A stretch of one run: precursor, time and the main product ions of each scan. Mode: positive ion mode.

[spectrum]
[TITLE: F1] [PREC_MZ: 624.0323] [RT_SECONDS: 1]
peak,Peak m/z,rel_int
1,393.9697,360
2,413.9765,217
3,455.9879,312
4,475.9927,254
5,477.9880,485
6,540.0057,1227
7,558.0139,438
8,622.0289,9999
9,624.0328,272

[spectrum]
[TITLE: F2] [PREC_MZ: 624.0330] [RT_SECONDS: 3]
peak,Peak m/z,rel_int
1,393.9708,384
2,413.9776,205
3,415.9713,216
4,455.9869,264
5,475.9918,351
6,477.9875,619
7,540.0042,1205
8,541.0087,201
9,558.0148,475
10,622.0286,9999
11,624.0327,371

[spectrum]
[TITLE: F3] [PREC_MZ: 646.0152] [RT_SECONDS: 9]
peak,Peak m/z,rel_int
1,231.9253,1131
2,279.0166,1099
3,293.0535,969
4,321.1966,775
5,323.2293,872
6,340.9999,824
7,370.3491,824
8,378.8851,937
9,379.3540,807
10,399.3888,921
11,403.1923,872
12,416.4309,1001
13,445.4548,1228
14,447.4397,969
15,462.9375,1050
16,464.9352,775
17,470.7854,1163
18,471.8353,986
19,486.3059,904
20,488.1026,904
21,491.8203,856
22,503.8992,1082
23,553.5895,1099
24,577.0065,904
25,602.0703,824
26,637.1412,889
27,644.0072,9999
28,646.0107,937

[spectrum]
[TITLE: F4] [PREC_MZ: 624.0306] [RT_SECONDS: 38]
peak,Peak m/z,rel_int
1,331.9538,206
2,393.9721,342
3,415.9713,229
4,455.9898,258
5,475.9919,250
6,477.9888,535
7,540.0056,1092
8,541.0115,200
9,558.0150,373
10,622.0298,9999
11,624.0351,333

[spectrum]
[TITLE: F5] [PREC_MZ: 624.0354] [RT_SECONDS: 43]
peak,Peak m/z,rel_int
1,331.9547,201
2,393.9706,222
3,413.9750,229
4,415.9752,273
5,455.9895,421
6,475.9920,352
7,477.9868,593
8,540.0046,1274
9,541.0087,220
10,558.0124,411
11,622.0295,9999
12,624.0320,258

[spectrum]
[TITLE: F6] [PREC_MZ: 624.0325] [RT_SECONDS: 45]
peak,Peak m/z,rel_int
1,393.9701,406
2,413.9772,219
3,415.9697,247
4,455.9855,346
5,475.9929,279
6,477.9865,555
7,540.0029,1216
8,558.0143,510
9,622.0287,9999
10,624.0318,284

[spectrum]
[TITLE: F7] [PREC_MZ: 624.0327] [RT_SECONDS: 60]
peak,Peak m/z,rel_int
1,393.9683,276
2,413.9788,203
3,415.9719,253
4,455.9891,232
5,475.9937,333
6,477.9871,504
7,540.0052,1201
8,558.0151,348
9,622.0291,9999
10,624.0340,292

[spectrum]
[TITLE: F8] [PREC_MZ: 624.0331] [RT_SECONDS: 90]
peak,Peak m/z,rel_int
1,393.9706,341
2,413.9757,403
3,415.9715,201
4,455.9872,312
5,475.9930,385
6,477.9886,651
7,540.0062,1456
8,541.0110,247
9,558.0167,365
10,622.0293,9999
11,624.0347,427

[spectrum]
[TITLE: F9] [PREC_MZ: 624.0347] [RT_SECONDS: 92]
peak,Peak m/z,rel_int
1,393.9704,346
2,415.9729,212
3,455.9853,204
4,475.9904,323
5,477.9886,480
6,540.0054,1088
7,558.0157,395
8,622.0292,9999
9,624.0327,349

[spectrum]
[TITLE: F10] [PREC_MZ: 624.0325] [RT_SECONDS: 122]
peak,Peak m/z,rel_int
1,331.9540,233
2,393.9689,380
3,413.9771,218
4,415.9721,201
5,475.9951,366
6,477.9891,508
7,540.0051,1383
8,558.0131,505
9,622.0286,9999
10,624.0339,228

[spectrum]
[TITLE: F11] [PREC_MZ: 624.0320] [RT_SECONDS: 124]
peak,Peak m/z,rel_int
1,393.9683,428
2,413.9756,218
3,415.9691,251
4,455.9865,284
5,475.9921,275
6,477.9882,449
7,540.0059,1177
8,558.0169,480
9,622.0291,9999
10,624.0335,245

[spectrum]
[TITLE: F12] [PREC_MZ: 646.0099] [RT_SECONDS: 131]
peak,Peak m/z,rel_int
1,106.0625,1072
2,131.0030,1037
3,215.1399,1125
4,274.1232,1230
5,285.0277,1089
6,290.9789,1089
7,296.3436,1247
8,366.9747,1423
9,377.7740,1160
10,393.0029,1335
11,395.0414,1037
12,406.0425,1019
13,422.0339,1354
14,430.0979,1142
15,430.7957,1354
16,464.4716,1055
17,477.0415,1019
18,487.6541,1089
19,489.0042,1125
20,489.9245,1037
21,505.8484,1037
22,507.8337,1037
23,525.3480,1213
24,558.9875,1213
25,585.7640,1125
26,611.0743,1072
27,622.0564,1019
28,644.0102,9999

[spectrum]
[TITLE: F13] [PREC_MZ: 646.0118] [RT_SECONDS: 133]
peak,Peak m/z,rel_int
1,259.0823,964
2,301.0733,1036
3,307.9078,982
4,333.6638,1304
5,335.1669,1161
6,339.2232,1196
7,354.8911,1178
8,385.3627,1196
9,404.4441,1142
10,404.4801,1053
11,422.1894,1125
12,430.8289,1142
13,448.0630,1107
14,450.2816,1089
15,454.0015,1142
16,462.6635,947
17,472.2721,1178
18,492.0547,1250
19,503.2070,1071
20,515.4556,1232
21,519.4318,1018
22,533.2924,1089
23,536.2241,947
24,545.8157,1374
25,558.9877,1053
26,607.9496,1268
27,622.0240,1393
28,644.0116,9999

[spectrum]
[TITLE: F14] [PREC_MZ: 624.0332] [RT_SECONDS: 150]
peak,Peak m/z,rel_int
1,393.9683,233
2,415.9726,283
3,455.9861,377
4,475.9926,292
5,477.9891,512
6,540.0064,1421
7,558.0158,552
8,622.0287,9999
9,624.0317,379

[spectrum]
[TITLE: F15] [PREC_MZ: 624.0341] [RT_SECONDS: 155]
peak,Peak m/z,rel_int
1,331.9537,214
2,351.9595,207
3,393.9703,308
4,413.9772,248
5,455.9876,369
6,475.9915,302
7,477.9888,608
8,540.0051,1254
9,558.0121,461
10,622.0283,9999
11,624.0312,283

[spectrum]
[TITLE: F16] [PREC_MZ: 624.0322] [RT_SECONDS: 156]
peak,Peak m/z,rel_int
1,331.9556,275
2,393.9698,364
3,413.9739,225
4,415.9691,224
5,455.9879,257
6,475.9930,393
7,477.9872,508
8,540.0058,1220
9,558.0132,363
10,622.0275,9999
11,624.0314,241

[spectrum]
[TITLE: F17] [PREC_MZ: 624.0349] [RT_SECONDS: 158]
peak,Peak m/z,rel_int
1,331.9528,278
2,393.9714,294
3,415.9711,246
4,455.9879,398
5,475.9941,397
6,477.9887,586
7,540.0055,1295
8,541.0079,245
9,558.0159,517
10,622.0288,9999
11,624.0317,409

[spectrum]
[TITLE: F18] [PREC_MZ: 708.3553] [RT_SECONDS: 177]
peak,Peak m/z,rel_int
1,129.1013,9999
2,167.0789,2215
3,183.1499,1876
4,187.0724,2196
5,202.1148,2076
6,212.1090,2136
7,212.1405,2036
8,213.1230,1916
9,217.0805,3833
10,230.1401,1876
11,240.0975,2156
12,240.1328,2375
13,266.1537,1955
14,308.1487,1876
15,313.1850,2854
16,333.1586,2076
17,350.1789,1876
18,424.2214,2915
19,442.2279,2475
20,455.2065,1776
21,472.2288,1955
22,472.7566,1857
23,514.2809,2295
24,543.2696,1955
25,571.3116,2676
26,571.8107,2115
27,585.3057,3134
28,585.8002,1955

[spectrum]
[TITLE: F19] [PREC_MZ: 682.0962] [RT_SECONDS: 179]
peak,Peak m/z,rel_int
1,110.0972,862
2,138.0547,890
3,216.1044,862
4,269.0168,918
5,287.9518,1599
6,337.1299,918
7,343.2086,904
8,357.2269,973
9,391.9857,834
10,425.8778,959
11,436.5322,1001
12,468.2368,848
13,473.9430,862
14,476.9677,904
15,488.5952,904
16,550.7695,932
17,553.9595,987
18,557.2480,946
19,557.9905,862
20,563.9724,973
21,574.4183,1001
22,594.6607,918
23,615.6683,987
24,622.0245,9999
25,623.0369,3574
26,632.8532,946
27,649.3563,904
28,671.6771,918

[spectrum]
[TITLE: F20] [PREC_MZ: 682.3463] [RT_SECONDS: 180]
peak,Peak m/z,rel_int
1,136.0672,1080
2,197.1297,1037
3,272.1177,1008
4,328.9798,923
5,355.2736,1122
6,368.0089,923
7,380.9178,951
8,427.2040,1080
9,444.0782,951
10,457.9496,937
11,466.0603,1023
12,492.2534,994
13,503.2249,951
14,516.7259,966
15,521.6735,1065
16,534.0971,937
17,534.6998,1108
18,539.9972,1051
19,551.2508,994
20,585.2828,937
21,594.9424,951
22,605.1901,1265
23,614.8046,951
24,622.0262,9999
25,623.0444,1449
26,627.2034,1065
27,661.0375,1008
28,663.8292,951

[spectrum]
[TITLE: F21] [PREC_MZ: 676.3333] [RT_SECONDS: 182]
peak,Peak m/z,rel_int
1,102.0543,4589
2,106.0478,4057
3,129.1012,9877
4,140.0675,6596
5,168.0634,5000
6,171.0711,4138
7,183.1460,6108
8,203.1004,9999
9,217.0820,4384
10,222.1249,4138
11,230.1133,5410
12,231.0946,6967
13,240.1309,7909
14,258.1420,3974
15,302.0480,4509
16,347.1651,5903
17,351.1353,4548
18,368.1918,4016
19,372.1916,4179
20,403.2283,4099
21,416.1945,4343
22,416.6940,5244
23,424.2125,5654
24,442.2282,7416
25,447.2107,5615
26,573.2845,4099
27,601.2947,6801
28,619.2964,4958

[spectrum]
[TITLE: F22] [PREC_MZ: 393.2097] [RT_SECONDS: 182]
peak,Peak m/z,rel_int
1,94.0706,1082
2,137.0664,1033
3,142.9779,1066
4,169.1071,1049
5,169.9882,1082
6,180.9943,1197
7,183.1241,1049
8,185.0167,1672
9,186.0278,1099
10,187.1479,1279
11,199.1203,1082
12,205.0840,1066
13,207.1270,1180
14,214.9620,1033
15,216.0752,1164
16,220.0575,1311
17,221.0565,1114
18,243.1233,1049
19,277.1467,1361
20,282.1656,1099
21,285.9628,1180
22,286.9935,1229
23,307.9951,1918
24,311.1572,1311
25,319.1179,1114
26,349.9705,1114
27,356.2196,1459
28,393.2068,9999

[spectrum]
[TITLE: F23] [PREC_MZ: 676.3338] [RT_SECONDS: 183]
peak,Peak m/z,rel_int
1,129.0627,1810
2,129.1020,8070
3,167.0809,2656
4,168.0649,2013
5,185.0921,2041
6,187.0711,2551
7,187.1438,1942
8,203.1026,9999
9,213.0829,2005
10,216.1343,2459
11,217.0812,3047
12,230.1156,3166
13,231.0975,7861
14,240.1344,2362
15,258.1065,2285
16,313.1863,3325
17,416.1953,2221
18,424.2187,2138
19,442.2211,2467
20,456.2070,3584
21,464.7220,2313
22,465.2190,2355
23,507.2716,2690
24,514.2653,2005
25,543.2748,2411
26,619.3058,2446
27,625.2982,1998
28,656.3776,1921

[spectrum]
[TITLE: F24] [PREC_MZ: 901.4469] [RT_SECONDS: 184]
peak,Peak m/z,rel_int
1,129.1029,2837
2,140.0730,2132
3,167.0763,2334
4,180.1171,1589
5,203.0964,1570
6,230.1153,2737
7,231.0989,3964
8,232.0934,2113
9,240.1357,1710
10,258.1055,2213
11,313.1891,2474
12,332.1422,2534
13,424.2284,2092
14,461.2195,1731
15,464.7118,2434
16,475.5215,1731
17,507.2568,2717
18,657.3686,1891
19,717.3363,1831
20,741.8708,2293
21,742.3817,2193
22,785.4153,2052
23,830.8958,1831
24,831.3808,4426
25,831.9015,1650
26,832.3834,1871
27,895.4260,2113
28,901.4500,9999

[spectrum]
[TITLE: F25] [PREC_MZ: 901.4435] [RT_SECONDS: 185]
peak,Peak m/z,rel_int
1,129.1012,3405
2,187.0718,1703
3,203.1035,2868
4,231.0950,8739
5,274.1035,2484
6,308.1679,1948
7,313.1884,5722
8,359.1517,3159
9,386.1622,1778
10,455.7204,1656
11,456.2109,1871
12,460.2030,1703
13,464.7307,1733
14,514.2603,1855
15,619.3100,1733
16,717.3417,1748
17,780.7255,1841
18,823.0869,1687
19,824.7354,2837
20,830.8995,2301
21,831.3901,2683
22,831.4036,2346
23,831.4227,3681
24,831.9113,2715
25,861.0629,1656
26,895.4443,2285
27,895.7747,2715
28,901.4427,9999

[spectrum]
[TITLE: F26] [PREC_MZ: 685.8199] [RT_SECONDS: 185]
peak,Peak m/z,rel_int
1,106.0468,1780
2,129.1006,4440
3,140.0697,2627
4,165.1064,1610
5,168.0612,1678
6,183.1444,1780
7,185.0961,2220
8,203.1010,9999
9,205.0974,1745
10,212.0949,2440
11,230.1128,1543
12,231.0981,3169
13,258.1424,1610
14,259.1687,1728
15,314.1369,1797
16,407.6884,1627
17,416.1965,1543
18,417.2029,1694
19,424.2206,1763
20,442.2280,1881
21,464.7170,1797
22,482.2274,2102
23,581.2797,2272
24,584.2689,1492
25,601.2877,1694
26,620.8101,1492
27,622.0294,5136
28,623.0346,1915

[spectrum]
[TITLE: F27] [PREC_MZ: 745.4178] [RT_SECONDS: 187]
peak,Peak m/z,rel_int
1,119.0732,452
2,187.0661,446
3,197.1301,730
4,211.1506,549
5,223.1296,452
6,225.1216,562
7,243.1294,814
8,248.1315,452
9,253.1635,1214
10,320.1880,465
11,410.1032,446
12,412.1087,510
13,470.2970,439
14,483.2166,465
15,506.2295,452
16,521.7415,497
17,554.2312,530
18,556.3839,446
19,565.2776,478
20,568.7513,530
21,599.3631,607
22,617.3567,1150
23,658.2975,478
24,658.9973,452
25,701.3848,452
26,703.3772,452
27,729.4141,536
28,745.4169,9999

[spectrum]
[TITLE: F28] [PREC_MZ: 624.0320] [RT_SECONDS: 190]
peak,Peak m/z,rel_int
1,393.9709,403
2,415.9720,205
3,455.9870,216
4,475.9920,311
5,477.9894,581
6,540.0057,1454
7,558.0162,412
8,622.0291,9999
9,624.0338,226

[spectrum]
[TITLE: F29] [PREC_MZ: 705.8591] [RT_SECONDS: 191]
peak,Peak m/z,rel_int
1,129.1026,9730
2,140.0747,3999
3,171.1128,2135
4,173.0927,2607
5,199.1052,3100
6,203.1035,9999
7,208.1113,3100
8,212.1074,2314
9,230.1119,3506
10,230.1418,1999
11,231.0954,2314
12,258.1490,2112
13,297.1495,2224
14,327.2002,2629
15,351.1650,2269
16,369.1896,2472
17,407.6967,2269
18,442.1906,1999
19,466.7226,2763
20,582.0197,2427
21,592.3174,2585
22,592.6405,4023
23,593.3319,2585
24,602.0356,2629
25,644.0070,3213
26,669.3484,2135
27,691.3393,2068
28,705.8625,3999

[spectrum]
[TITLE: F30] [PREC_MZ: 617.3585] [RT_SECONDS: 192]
peak,Peak m/z,rel_int
1,129.0978,1226
2,203.1014,1062
3,211.1524,1251
4,225.1229,2389
5,239.1181,910
6,253.1656,2301
7,255.1678,910
8,330.0600,910
9,331.9456,1062
10,351.9538,1049
11,387.6988,973
12,399.2364,1416
13,400.2420,923
14,407.2227,923
15,424.1260,936
16,447.2589,1239
17,460.9786,1390
18,470.2970,1985
19,476.0030,1113
20,477.9984,1555
21,486.4422,1163
22,498.2941,923
23,516.3137,2187
24,529.1963,910
25,538.2817,1188
26,540.0037,3022
27,594.7969,948
28,617.3576,9999

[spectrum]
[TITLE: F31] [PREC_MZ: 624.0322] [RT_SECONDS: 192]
peak,Peak m/z,rel_int
1,393.9699,333
2,455.9851,221
3,475.9919,325
4,477.9897,457
5,540.0046,1260
6,558.0151,429
7,622.0295,9999
8,624.0297,264

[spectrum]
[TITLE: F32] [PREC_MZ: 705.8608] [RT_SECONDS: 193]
peak,Peak m/z,rel_int
1,101.0662,1863
2,119.0848,1710
3,129.1003,4260
4,140.0677,1725
5,168.0659,2152
6,187.1425,2839
7,203.1023,9999
8,216.0987,2381
9,216.1360,1741
10,230.1143,2946
11,230.1504,2046
12,231.0972,6093
13,232.0936,1618
14,258.1458,1771
15,326.1873,1786
16,327.1980,1741
17,379.6720,1725
18,416.6910,1725
19,439.2193,1710
20,457.2396,1893
21,500.7399,1741
22,557.2897,2046
23,590.2332,1664
24,591.3298,2351
25,592.6421,1694
26,601.2899,2290
27,644.0078,3098
28,702.3475,3054

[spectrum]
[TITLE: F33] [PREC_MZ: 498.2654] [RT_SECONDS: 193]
peak,Peak m/z,rel_int
1,101.0689,1526
2,110.0680,1704
3,120.0831,1185
4,129.1002,6445
5,140.0684,1737
6,142.1227,2614
7,143.1134,1250
8,161.0654,1185
9,171.1096,2467
10,185.0916,2370
11,187.1446,9999
12,188.1435,2419
13,196.1135,1201
14,215.1367,1753
15,235.1232,1737
16,240.1390,1330
17,286.1394,1817
18,297.1563,1152
19,305.0995,1152
20,328.8607,1688
21,333.0969,1461
22,359.1863,1817
23,372.1783,1608
24,374.1818,1283
25,433.4893,1510
26,441.2476,1185
27,466.2751,1299
28,469.2193,1185

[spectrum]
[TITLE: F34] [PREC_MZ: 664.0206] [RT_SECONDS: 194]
peak,Peak m/z,rel_int
1,115.1000,1339
2,129.1033,2066
3,169.0760,1299
4,187.1451,4311
5,215.1384,1535
6,224.0463,1318
7,230.1478,2480
8,254.1217,1299
9,336.1733,1378
10,359.1970,1575
11,371.6755,1496
12,383.0572,1594
13,386.1797,1318
14,397.9821,1555
15,417.7276,1555
16,468.1723,1359
17,468.4824,1378
18,503.4390,1437
19,535.7791,1633
20,541.0742,1299
21,547.9567,1339
22,548.5952,1633
23,558.0306,1535
24,558.5785,1339
25,567.0485,1378
26,593.3173,1870
27,598.3015,1378
28,622.0268,9999

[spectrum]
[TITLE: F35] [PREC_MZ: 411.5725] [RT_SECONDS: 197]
peak,Peak m/z,rel_int
1,102.0573,1071
2,104.0542,1207
3,119.0494,1088
4,120.0811,2619
5,129.1016,1582
6,130.0458,1190
7,136.0749,9999
8,142.0279,1258
9,169.1321,3298
10,169.9986,1088
11,184.0219,1224
12,185.0113,1293
13,211.1652,1190
14,226.1516,2193
15,253.9252,1157
16,293.1650,1224
17,297.1898,1224
18,298.1281,1088
19,305.1274,1157
20,321.2121,1258
21,323.2241,2296
22,327.1054,1088
23,337.2161,1190
24,341.2309,1582
25,349.1966,1139
26,359.2364,1734
27,374.1661,1088
28,407.2317,1734

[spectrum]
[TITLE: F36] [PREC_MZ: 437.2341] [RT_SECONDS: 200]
peak,Peak m/z,rel_int
1,98.0242,1463
2,119.0464,1312
3,129.1011,1160
4,131.0053,1160
5,140.0025,1312
6,142.0872,1236
7,147.0525,1255
8,171.1110,1178
9,174.1285,1197
10,232.1376,1255
11,234.9357,1255
12,234.9875,1178
13,235.0608,1767
14,244.1553,1178
15,261.9926,1368
16,269.9970,1197
17,273.0502,1255
18,273.9257,1388
19,280.2033,1330
20,299.1116,1692
21,303.1905,1255
22,315.1404,1255
23,321.0968,1312
24,374.2122,1255
25,395.0456,1350
26,401.9784,1255
27,421.7605,1350
28,437.2379,9999

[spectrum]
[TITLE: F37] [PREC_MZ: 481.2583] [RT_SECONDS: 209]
peak,Peak m/z,rel_int
1,102.0551,491
2,108.0395,534
3,137.0813,527
4,140.0685,483
5,143.1140,498
6,152.1154,693
7,155.0827,592
8,165.0502,548
9,202.1364,498
10,216.0990,866
11,228.9857,584
12,264.9909,491
13,282.1390,808
14,289.1251,534
15,309.7336,527
16,325.0498,577
17,335.0702,491
18,346.1796,498
19,350.4101,570
20,352.1932,613
21,361.1991,620
22,365.3071,505
23,401.2328,649
24,457.1835,541
25,463.2132,519
26,466.9202,491
27,471.3862,505
28,481.2616,9999

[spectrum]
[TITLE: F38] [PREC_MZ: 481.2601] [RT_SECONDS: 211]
peak,Peak m/z,rel_int
1,110.0722,1301
2,129.1007,894
3,138.0174,881
4,143.0783,922
5,151.0422,935
6,165.0989,908
7,173.1007,1111
8,187.0901,962
9,204.0850,948
10,225.1231,922
11,231.1223,1599
12,277.0409,908
13,287.9825,989
14,297.2320,948
15,304.1340,1030
16,306.1678,1341
17,319.9461,881
18,333.1661,975
19,334.1914,975
20,355.9671,1152
21,380.1378,908
22,415.6722,1003
23,421.2070,1125
24,437.6557,894
25,453.8026,948
26,456.2351,894
27,477.7596,1016
28,481.2611,9999

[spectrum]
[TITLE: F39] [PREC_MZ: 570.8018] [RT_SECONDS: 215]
peak,Peak m/z,rel_int
1,102.0547,1379
2,127.0887,1402
3,129.1007,9999
4,130.0842,1546
5,130.1033,1499
6,147.1072,1907
7,156.0740,1738
8,197.1309,1343
9,201.0844,2290
10,209.0893,3081
11,213.0863,2614
12,215.1395,2302
13,216.1363,2002
14,217.1365,1330
15,226.1164,5107
16,227.1089,2481
17,231.1445,1295
18,240.1304,2326
19,244.1300,2481
20,275.2036,1750
21,344.1225,2805
22,366.2709,1451
23,370.2843,1283
24,372.2091,1271
25,388.2894,1870
26,405.2233,1787
27,561.3572,2254
28,570.8022,1439

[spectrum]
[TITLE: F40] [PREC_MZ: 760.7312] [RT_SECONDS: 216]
peak,Peak m/z,rel_int
1,110.0691,2744
2,129.1023,9999
3,142.0516,1595
4,187.1152,1511
5,213.0826,5278
6,227.1229,2107
7,244.1256,3830
8,275.2112,2383
9,277.1269,1660
10,304.1755,1766
11,361.1633,1617
12,386.4575,1617
13,388.2907,2148
14,415.1630,1489
15,420.6860,1553
16,480.2508,1575
17,498.7570,1532
18,509.0955,1660
19,544.2089,1638
20,544.2825,2213
21,565.2541,2127
22,585.2570,1723
23,631.0073,1489
24,679.3722,1532
25,690.3220,1766
26,723.3424,1511
27,725.1045,1744
28,760.7228,5488

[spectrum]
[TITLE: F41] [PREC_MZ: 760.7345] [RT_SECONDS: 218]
peak,Peak m/z,rel_int
1,116.0672,1959
2,129.1012,6938
3,130.1043,2878
4,147.1097,1999
5,213.0878,4245
6,226.1169,5654
7,240.1336,3755
8,242.1901,2469
9,244.1291,3693
10,258.1492,1816
11,258.1835,2285
12,275.2050,2224
13,294.1790,1999
14,311.2029,2123
15,344.1286,4223
16,355.1607,2551
17,415.1624,2551
18,483.7375,1673
19,544.2087,3632
20,622.0454,1837
21,670.9811,2020
22,699.3647,1775
23,711.7014,2020
24,716.2731,2224
25,730.0218,1837
26,731.5115,1999
27,755.3963,2448
28,760.7289,9999

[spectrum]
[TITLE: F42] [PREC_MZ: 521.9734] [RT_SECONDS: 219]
peak,Peak m/z,rel_int
1,102.0530,2225
2,129.0684,1677
3,129.1022,9999
4,130.0472,1629
5,140.0717,2351
6,146.0694,1975
7,184.1071,1426
8,185.0948,1348
9,196.0760,1489
10,197.1248,1677
11,198.1226,1865
12,209.0896,1411
13,213.0892,1583
14,215.1374,1865
15,217.0784,1363
16,226.1173,2241
17,227.1126,1348
18,231.0938,1865
19,235.1136,2257
20,240.1301,4858
21,242.1824,1583
22,244.1316,2101
23,257.1958,1348
24,269.1316,1723
25,311.2063,1411
26,344.1299,1787
27,373.1716,1457
28,478.2325,1363

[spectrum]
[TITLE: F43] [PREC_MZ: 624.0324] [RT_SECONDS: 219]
peak,Peak m/z,rel_int
1,129.1015,1323
2,213.0864,302
3,226.1186,312
4,240.1352,407
5,393.9704,222
6,455.9900,228
7,475.9939,306
8,477.9886,618
9,540.0063,1084
10,558.0156,399
11,622.0283,9999
12,624.0334,275

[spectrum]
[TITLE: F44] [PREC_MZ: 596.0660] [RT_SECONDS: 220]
peak,Peak m/z,rel_int
1,104.0525,2146
2,110.0725,2612
3,114.0518,2220
4,120.0796,3303
5,129.1020,9999
6,130.0486,2033
7,133.0582,2015
8,157.0995,1865
9,159.0742,3340
10,170.0415,1698
11,185.0934,2387
12,203.1019,3918
13,207.1136,2201
14,213.0858,1847
15,214.0903,2052
16,215.1345,2685
17,219.0826,1604
18,226.1180,3247
19,240.1335,2910
20,244.1278,2780
21,269.1654,1660
22,332.1930,1977
23,373.1740,1791
24,391.1900,1828
25,449.0577,1680
26,470.2182,1642
27,569.2624,3508
28,585.2433,2090

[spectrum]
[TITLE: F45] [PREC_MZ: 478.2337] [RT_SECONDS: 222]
peak,Peak m/z,rel_int
1,120.0804,3288
2,129.1015,9999
3,130.0829,1344
4,130.1039,1933
5,147.1120,1977
6,171.0736,1444
7,171.1121,1644
8,185.0974,2210
9,197.1290,1433
10,201.0847,2167
11,209.0912,2411
12,213.0863,3833
13,214.0901,1256
14,215.1357,2456
15,216.1402,1844
16,219.0824,1944
17,226.1172,3322
18,234.1430,1655
19,240.1345,3823
20,241.1368,2210
21,244.1283,1511
22,257.1965,1178
23,278.1355,1378
24,329.2142,1400
25,344.1296,1855
26,355.1619,1166
27,373.1978,1378
28,415.1708,2210

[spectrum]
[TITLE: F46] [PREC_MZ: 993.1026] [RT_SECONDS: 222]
peak,Peak m/z,rel_int
1,102.0543,978
2,129.1014,9999
3,130.1032,1248
4,185.0921,971
5,200.1031,985
6,213.0840,1175
7,217.0825,1627
8,226.1179,3525
9,227.0643,1226
10,240.1319,1496
11,244.1274,4416
12,245.1386,1073
13,313.1823,1204
14,355.1604,2168
15,373.1739,2160
16,472.2794,985
17,544.1891,942
18,619.2965,2036
19,749.3466,992
20,774.1443,1416
21,830.9030,1066
22,831.4271,1146
23,936.4504,1431
24,936.4959,956
25,945.1635,1379
26,973.3431,1058
27,990.0914,1095
28,993.0928,2934

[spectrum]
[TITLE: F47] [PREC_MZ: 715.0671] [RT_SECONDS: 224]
peak,Peak m/z,rel_int
1,102.0543,1268
2,129.1016,9999
3,130.1043,2218
4,158.1311,1034
5,187.0739,1134
6,195.1157,934
7,212.1060,884
8,213.0869,1776
9,223.1118,959
10,226.1178,2810
11,227.0665,1059
12,240.1319,1867
13,241.1310,984
14,244.1293,2152
15,245.1320,901
16,328.1849,1226
17,344.1290,926
18,355.1591,1109
19,373.1933,1109
20,415.1666,1193
21,442.2286,1926
22,482.2633,992
23,576.3469,1042
24,585.2473,1334
25,629.3300,1092
26,661.7948,1076
27,704.3486,1134
28,712.3821,1109

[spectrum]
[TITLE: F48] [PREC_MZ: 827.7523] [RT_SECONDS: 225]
peak,Peak m/z,rel_int
1,129.1017,9999
2,130.1062,820
3,183.1476,1473
4,185.0912,609
5,187.0715,1389
6,209.0903,669
7,213.0869,1326
8,216.1336,1096
9,217.0818,1124
10,226.1179,3432
11,227.1206,642
12,240.1335,1444
13,244.1289,2265
14,258.1093,902
15,258.1421,763
16,313.1862,1518
17,344.1287,1075
18,355.1596,752
19,373.1708,631
20,415.1653,634
21,424.2223,631
22,442.2307,741
23,543.2766,848
24,544.2062,1210
25,585.2499,867
26,619.3089,615
27,774.4047,1101
28,827.7589,605

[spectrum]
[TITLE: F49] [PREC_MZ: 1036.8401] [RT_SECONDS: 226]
peak,Peak m/z,rel_int
1,129.1021,1461
2,133.0595,1120
3,171.1109,1310
4,227.0672,1914
5,240.1377,995
6,244.0884,1070
7,244.1310,1020
8,245.0776,1776
9,258.1094,1008
10,288.1190,2444
11,289.1248,1360
12,298.1099,1411
13,316.1140,9999
14,317.1213,1625
15,369.1365,1158
16,387.1481,9066
17,388.1479,2103
18,441.1429,1095
19,462.1849,1599
20,470.3751,1196
21,486.2211,1876
22,574.2130,983
23,586.2599,1133
24,744.4440,1045
25,751.4327,1133
26,994.1771,1348
27,1031.8322,1373
28,1036.8379,2392

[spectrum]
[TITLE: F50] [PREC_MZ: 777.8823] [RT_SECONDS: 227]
peak,Peak m/z,rel_int
1,133.0594,2484
2,143.1164,2326
3,144.0669,936
4,159.0743,994
5,171.1125,774
6,187.0715,2092
7,187.1074,742
8,189.0850,843
9,199.0715,1059
10,201.0862,1732
11,215.1015,699
12,217.0829,709
13,227.0656,5331
14,244.0905,1937
15,245.0764,3100
16,258.1091,1109
17,286.1014,771
18,286.1375,868
19,288.1202,2827
20,289.1256,933
21,298.1015,738
22,316.1125,9999
23,317.1183,1390
24,341.1439,1084
25,369.1411,1185
26,387.1509,4585
27,388.1529,1091
28,486.2155,1271

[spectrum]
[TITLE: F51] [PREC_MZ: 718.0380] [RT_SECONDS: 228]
peak,Peak m/z,rel_int
1,102.0526,1330
2,129.1011,9999
3,130.1059,1894
4,195.0755,1146
5,198.1225,1072
6,209.0922,1137
7,211.1450,961
8,213.0837,4223
9,215.1383,1737
10,216.1333,1377
11,226.1162,2949
12,230.1210,1137
13,240.1318,2365
14,244.1297,3603
15,260.2049,1571
16,344.1250,2329
17,399.1842,952
18,415.1621,1451
19,475.3272,1164
20,516.2040,1072
21,544.2071,1035
22,545.2285,1044
23,585.2545,1913
24,603.4061,1894
25,606.3259,952
26,617.3333,1053
27,631.6717,1008
28,718.0341,3706

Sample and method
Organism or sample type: Mus musculus
MS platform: maXis
Preparation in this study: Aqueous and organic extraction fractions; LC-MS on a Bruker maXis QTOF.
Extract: aqueous
Data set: Mouse dataset
Accession: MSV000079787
